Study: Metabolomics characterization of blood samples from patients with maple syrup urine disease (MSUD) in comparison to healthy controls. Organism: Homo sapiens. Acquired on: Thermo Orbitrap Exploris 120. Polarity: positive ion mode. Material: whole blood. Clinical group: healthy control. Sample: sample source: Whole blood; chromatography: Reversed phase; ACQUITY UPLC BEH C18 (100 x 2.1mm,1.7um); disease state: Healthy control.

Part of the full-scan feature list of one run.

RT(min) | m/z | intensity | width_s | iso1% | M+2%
0.62 | 230.0958 | 1.1e7 | 3 | 10 | 5
0.62 | 355.0115 | 5.0e6 | 4 | - | -
0.62 | 179.1284 | 3.4e6 | 1 | 19 | -
0.62 | 203.1502 | 3.0e6 | 3 | 9 | -
0.62 | 357.0084 | 2.8e6 | 4 | 18 | 64
0.62 | 144.1019 | 1.8e6 | 3 | - | -
0.62 | 390.9882 | 1.8e6 | 5 | 13 | 91
0.62 | 249.1081 | 7.9e6 | 6 | - | -
0.62 | 160.0603 | 3.7e6 | 3 | - | -
0.62 | 357.2497 | 4.7e6 | 6 | 18 | -
0.62 | 387.1511 | 3.1e6 | 5 | 18 | -
0.64 | 134.0271 | 3.6e6 | 2 | - | -
0.64 | 160.0604 | 3.5e6 | 6 | 7 | -
0.64 | 293.0887 | 3.3e6 | 8 | - | -
0.64 | 202.0777 | 2.3e6 | 38 | - | -
0.64 | 119.0163 | 1.9e6 | 3 | - | -
0.65 | 235.0925 | 1.3e7 | 11 | 9 | -
0.66 | 179.1284 | 2.5e6 | 2 | - | -
0.67 | 315.0799 | 2.1e7 | 16 | - | -
0.67 | 87.0806 | 1.8e6 | 6 | - | -
0.67 | 720.1278 | 1.8e6 | 4 | 21 | -
0.67 | 116.0708 | 1.6e6 | 1 | - | -
0.69 | 428.0367 | 1.7e7 | 4 | 11 | -
0.69 | 176.1281 | 3.8e6 | 2 | 7 | -
0.69 | 179.1284 | 2.4e6 | 3 | - | -
0.69 | 293.0892 | 2.1e6 | 4 | - | -
0.70 | 192.0325 | 1.8e6 | 3 | - | -
0.70 | 560.0792 | 2.1e6 | 4 | - | -
0.71 | 293.1063 | 2.0e6 | 4 | - | -
0.74 | 316.0832 | 2.4e6 | 15 | - | -
0.74 | 87.0806 | 1.9e6 | 3 | - | -
0.76 | 229.1183 | 1.9e6 | 2 | 10 | -
0.76 | 369.2496 | 1.7e6 | 6 | 22 | -
0.77 | 188.1281 | 9.2e6 | 2 | 10 | -
0.77 | 192.0325 | 7.5e6 | 4 | 7 | 4
0.77 | 72.0808 | 3.4e6 | 1 | - | -
0.77 | 266.9666 | 1.8e6 | 10 | - | -
0.78 | 160.1332 | 2.9e7 | 2 | 9 | 1
0.78 | 72.0808 | 1.2e7 | 1 | - | -
0.79 | 118.0865 | 7.6e7 | 1 | - | -
0.80 | 118.0864 | 1.2e8 | 2 | 6 | -
0.80 | 72.0808 | 2.6e7 | 1 | 2 | -
0.80 | 191.0485 | 3.6e6 | 2 | 6 | 4
0.81 | 72.0808 | 2.7e7 | 2 | 2 | -
0.81 | 206.1519 | 4.3e6 | 2 | 22 | -
0.81 | 466.1334 | 3.2e6 | 1 | 18 | -
0.82 | 348.0704 | 4.1e7 | 2 | 11 | 1
0.82 | 186.1124 | 6.2e6 | 2 | 10 | -
0.82 | 372.5448 | 4.8e6 | 2 | 24 | -
0.82 | 696.1178 | 2.9e6 | 1 | 19 | 3
0.82 | 144.1019 | 2.4e6 | 1 | 7 | -
0.82 | 189.1233 | 1.9e6 | 2 | 13 | -
0.82 | 245.0768 | 1.7e6 | 2 | 9 | -
0.82 | 744.0833 | 1.7e6 | 2 | 26 | 7
0.82 | 641.1453 | 1.6e6 | 4 | 25 | -
0.82 | 137.0458 | 7.8e6 | 1 | - | -
0.82 | 242.6419 | 2.3e6 | 2 | - | -
0.83 | 349.0542 | 7.3e7 | 4 | 11 | 2
0.83 | 169.0355 | 4.7e7 | 4 | 5 | 1
0.83 | 203.1390 | 1.4e7 | 2 | 9 | 1
0.83 | 697.1018 | 1.0e7 | 2 | 22 | 6
0.83 | 130.0863 | 5.3e6 | 2 | 6 | -
0.83 | 157.0971 | 5.0e6 | 2 | 7 | -
0.83 | 517.0827 | 4.7e6 | 2 | 15 | 3
0.83 | 119.0897 | 3.9e6 | 2 | - | -
0.83 | 172.1331 | 1.9e6 | 2 | 10 | -
0.83 | 170.0389 | 2.7e6 | 2 | 3 | -
0.84 | 338.1016 | 1.2e7 | 3 | 12 | 4
0.84 | 204.1229 | 1.2e8 | 4 | 10 | 1
0.85 | 123.0553 | 1.4e7 | 1 | 7 | -
0.87 | 146.0270 | 2.4e6 | 3 | - | -
0.88 | 137.0458 | 6.5e7 | 1 | 7 | -
0.88 | 656.1386 | 9.0e6 | 2 | 24 | 3
0.88 | 133.0318 | 3.2e6 | 1 | 7 | 6
0.88 | 123.0554 | 5.3e7 | 3 | 6 | -
0.88 | 309.0894 | 3.1e6 | 2 | - | -
0.88 | 148.0427 | 1.9e6 | 2 | 7 | 9
0.88 | 273.0843 | 1.6e6 | 2 | 11 | -
0.89 | 308.0909 | 5.1e8 | 2 | 11 | 4
0.89 | 137.0458 | 7.4e7 | 1 | 6 | -
0.89 | 150.0583 | 2.7e7 | 2 | 5 | 5
0.89 | 615.1751 | 2.1e7 | 2 | 22 | 7
0.89 | 179.0485 | 4.1e6 | 2 | 7 | 4
0.89 | 157.0972 | 2.2e6 | 2 | - | -
0.89 | 286.0969 | 2.1e6 | 2 | 9 | -
0.89 | 600.1820 | 1.8e6 | 3 | 28 | -
0.89 | 233.0590 | 1.7e6 | 2 | 7 | 11
0.89 | 247.1288 | 1.8e6 | 2 | 12 | -
0.90 | 229.1547 | 1.9e7 | 3 | 12 | -
0.91 | 330.0729 | 1.7e6 | 5 | 15 | -
0.93 | 130.0500 | 1.0e7 | 1 | - | -
0.93 | 274.0921 | 2.6e6 | 3 | 12 | 5
0.94 | 241.1547 | 9.6e6 | 5 | 12 | 1
0.94 | 290.1348 | 5.5e6 | 3 | 12 | 1
0.94 | 130.0500 | 1.7e7 | 2 | 5 | 1
0.95 | 262.1285 | 1.1e7 | 2 | 12 | 1
0.96 | 346.0094 | 2.6e6 | 9 | - | -
0.97 | 344.0911 | 2.4e6 | 3 | 14 | 5
0.97 | 90.5260 | 2.4e6 | 5 | - | -
1.01 | 90.5260 | 2.5e6 | 2 | - | -
